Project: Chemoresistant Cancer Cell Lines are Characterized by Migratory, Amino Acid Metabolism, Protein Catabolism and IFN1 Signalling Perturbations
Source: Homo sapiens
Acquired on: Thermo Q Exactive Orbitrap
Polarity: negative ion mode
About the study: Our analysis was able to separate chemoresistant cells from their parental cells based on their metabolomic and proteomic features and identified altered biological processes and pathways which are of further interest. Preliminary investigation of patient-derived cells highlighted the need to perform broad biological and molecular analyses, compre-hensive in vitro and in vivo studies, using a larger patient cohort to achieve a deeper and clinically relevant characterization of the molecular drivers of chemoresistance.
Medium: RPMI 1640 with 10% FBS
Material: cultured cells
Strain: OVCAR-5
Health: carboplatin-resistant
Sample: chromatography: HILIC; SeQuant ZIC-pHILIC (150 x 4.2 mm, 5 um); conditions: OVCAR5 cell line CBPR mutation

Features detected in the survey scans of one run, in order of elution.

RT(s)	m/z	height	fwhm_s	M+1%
877	337.9679	4.4e5	15	-
877	134.8851	3.9e5	5	-
877	180.9436	3.9e5	16	-
877	228.0638	3.2e5	14	-
877	193.0131	2.8e5	12	-
877	96.9589	2.7e5	6	-
878	238.9024	4.3e5	14	-
878	463.8948	3.2e5	14	-
878	253.0092	3.2e5	15	-
878	427.1246	2.9e5	8	-
878	287.9758	2.7e5	5	-
879	154.9280	1.6e6	14	-
879	478.0397	3.8e5	17	-
879	458.0544	2.7e5	9	-
879	385.9753	2.7e5	12	-
879	514.0159	2.3e5	15	-
879	537.9950	2.3e5	8	-
880	277.9906	1.1e6	18	-
880	297.9755	1.1e6	14	-
880	304.0148	5.7e5	15	-
880	263.1343	4.7e5	33	-
880	337.9468	4.5e5	16	-
880	254.0120	2.7e5	17	-
880	521.8531	2.5e5	11	-
880	174.9306	2.3e5	25	-
881	275.9937	1.6e6	17	-
881	335.9492	1.1e6	17	-
881	355.9343	8.0e5	12	-
881	299.9726	6.3e5	15	-
881	415.8897	5.8e5	12	-
881	96.9630	5.1e5	27	-
881	456.0568	3.8e5	16	-
881	402.8072	3.6e5	15	-
881	260.8839	3.5e5	15	-
881	184.9598	3.4e5	22	-
881	470.7758	3.0e5	12	-
881	417.8876	2.9e5	14	-
881	319.9576	2.7e5	13	-
881	468.7791	2.6e5	17	-
881	522.7190	2.5e5	10	-
881	366.8085	2.3e5	14	-
882	160.8417	9.8e5	8	-
882	162.8390	8.3e5	6	-
882	199.8048	7.8e5	6	-
882	173.8299	7.5e5	37	-
882	357.9315	6.9e5	14	-
882	420.7731	5.0e5	15	-
882	490.3056	3.9e5	40	-
882	240.8995	3.1e5	11	-
882	482.7260	3.0e5	14	-
882	535.9979	2.7e5	14	-
883	413.8932	4.4e5	13	-
883	359.9285	3.6e5	10	-
883	374.7648	3.5e5	13	-
883	540.6845	3.3e5	14	-
883	424.7675	3.1e5	17	-
883	175.0245	2.8e5	14	-
883	520.7214	2.8e5	13	-
884	171.8312	2.5e6	24	-
884	300.0488	5.7e5	15	-
884	475.8460	4.4e5	6	-
884	404.8043	4.0e5	14	-
884	478.7320	3.4e5	15	-
884	516.0124	3.2e5	12	-
884	462.7631	2.8e5	16	-
884	528.7352	2.4e5	11	-
885	197.8077	1.7e6	6	-
885	333.9521	1.2e6	18	-
885	195.8107	1.2e6	20	-
885	393.9075	1.0e6	16	-
885	134.8461	7.2e5	6	-
885	132.8489	6.2e5	7	-
885	96.9581	5.6e5	6	-
885	473.8487	5.6e5	14	-
885	460.7670	3.0e5	5	-
885	531.8076	2.9e5	7	-
885	376.7616	2.4e5	13	-
886	98.9734	8.3e5	48	-
886	391.9101	7.9e5	19	-
886	136.8437	2.9e5	4	-
886	354.8020	2.6e5	15	-
887	96.9759	5.7e5	32	-
887	395.9044	4.3e5	15	-
887	538.6876	4.3e5	15	-
887	474.7129	3.6e5	14	-
887	279.9876	2.3e5	10	-
887	132.8801	7.4e5	5	-
887	451.8664	7.0e5	16	-
887	92.9240	4.8e5	17	-
887	453.8629	4.1e5	16	-
887	434.7201	3.9e5	13	-
887	412.7602	3.4e5	18	-
887	471.8517	3.4e5	17	-
887	368.7487	2.3e5	6	-
887	132.9152	2.3e5	11	-
888	248.8509	2.6e5	5	-
889	442.6765	4.5e5	28	-
889	265.0827	3.9e5	8	-
889	366.7517	3.3e5	10	-
889	562.5879	3.0e5	9	-
889	145.9785	2.4e5	5	-
890	560.5904	4.4e5	10	-
890	550.6385	3.4e5	13	-
890	262.8419	3.0e5	21	-
890	542.6243	2.5e5	5	-
891	330.7533	8.4e5	30	-
891	384.7178	7.3e5	23	-
891	232.7636	6.6e5	15	-
891	274.9884	5.9e5	16	-
891	132.8540	5.7e5	16	-
891	356.8243	4.1e5	9	-
891	292.8276	3.1e5	13	-
891	132.9254	2.3e5	10	-
892	176.8254	9.5e5	38	-
892	272.9913	7.2e5	22	-
892	332.9471	6.9e5	15	-
892	386.7151	6.3e5	33	-
892	446.6709	4.9e5	8	-
892	472.7163	3.8e5	13	-
892	484.6656	3.5e5	11	-
892	203.8898	3.0e5	11	-
892	200.9312	2.7e5	8	-
892	388.9076	2.3e5	6	-
893	444.6736	5.6e5	15	-
893	382.7211	3.4e5	11	-
893	268.8156	2.6e5	14	-
894	330.9498	6.8e5	23	-
894	274.7919	4.8e5	29	-
894	334.9436	2.7e5	9	-
895	261.1372	1.1e6	40	-
895	134.8836	8.4e5	11	-
895	132.8849	6.9e5	13	-
895	96.9798	5.3e5	16	-
895	262.9760	5.0e5	14	-
895	301.0530	4.0e5	13	-
895	715.4722	3.8e5	44	-
895	500.6351	3.7e5	14	-
895	276.8363	3.2e5	30	-
895	323.0357	2.4e5	7	-
896	401.8586	2.0e6	14	-
896	102.0558	1.8e6	12	-
896	260.9789	9.7e5	11	-
896	205.0173	9.4e5	13	-
896	167.0435	9.4e5	14	-
896	348.0908	7.8e5	11	-
896	181.0382	6.8e5	12	-
896	323.9162	6.1e5	13	-
896	127.0510	4.8e5	11	-
896	318.9373	4.3e5	12	-
896	710.7912	4.2e5	6	-
896	252.0102	3.8e5	9	-
896	92.9381	3.0e5	12	-
896	403.8560	1.1e6	14	-
896	459.8176	1.1e6	10	-
896	196.0226	8.1e5	9	-
896	323.9372	8.0e5	13	-
896	373.0391	7.7e5	10	-
896	457.8207	7.4e5	10	-
896	253.9813	6.7e5	12	-
896	99.9700	6.2e5	29	-
896	267.9755	5.9e5	12	-
896	219.0344	5.6e5	8	-
896	577.7322	4.8e5	15	-
896	289.9579	4.7e5	8	-
896	378.8926	4.7e5	13	-
896	230.0280	4.7e5	7	-
896	343.0757	3.8e5	7	-
896	114.0194	3.7e5	9	-
896	115.0397	3.6e5	13	-
896	367.1052	3.4e5	15	-
896	388.7119	3.4e5	24	-
896	210.0181	3.2e5	7	-
896	405.8529	3.0e5	10	-
896	617.7251	2.9e5	10	-
896	352.7826	2.3e5	14	-
897	399.8618	1.9e6	13	-
897	152.0594	1.5e6	10	-
897	231.9993	1.2e6	13	-
897	532.9201	1.1e6	10	-
897	452.9798	1.0e6	10	-
897	517.7764	9.1e5	12	-
897	454.9772	8.2e5	8	-
897	592.8767	6.4e5	10	-
897	461.8151	6.2e5	13	-
897	265.9567	4.9e5	13	-
897	225.0019	4.6e5	15	-
897	379.8773	4.6e5	13	-
897	100.9709	4.4e5	34	-
897	182.0221	4.4e5	10	-
897	311.9395	3.7e5	7	-
897	268.7858	3.4e5	32	-
898	130.0508	2.3e6	10	-
898	337.0623	2.3e6	9	17
898	359.0439	1.6e6	8	-
898	321.9182	1.5e6	13	-
898	417.0025	1.5e6	8	-
898	474.9613	1.5e6	9	-
898	476.9586	1.0e6	9	-
898	326.1088	9.7e5	8	-
898	395.0206	8.2e5	7	-
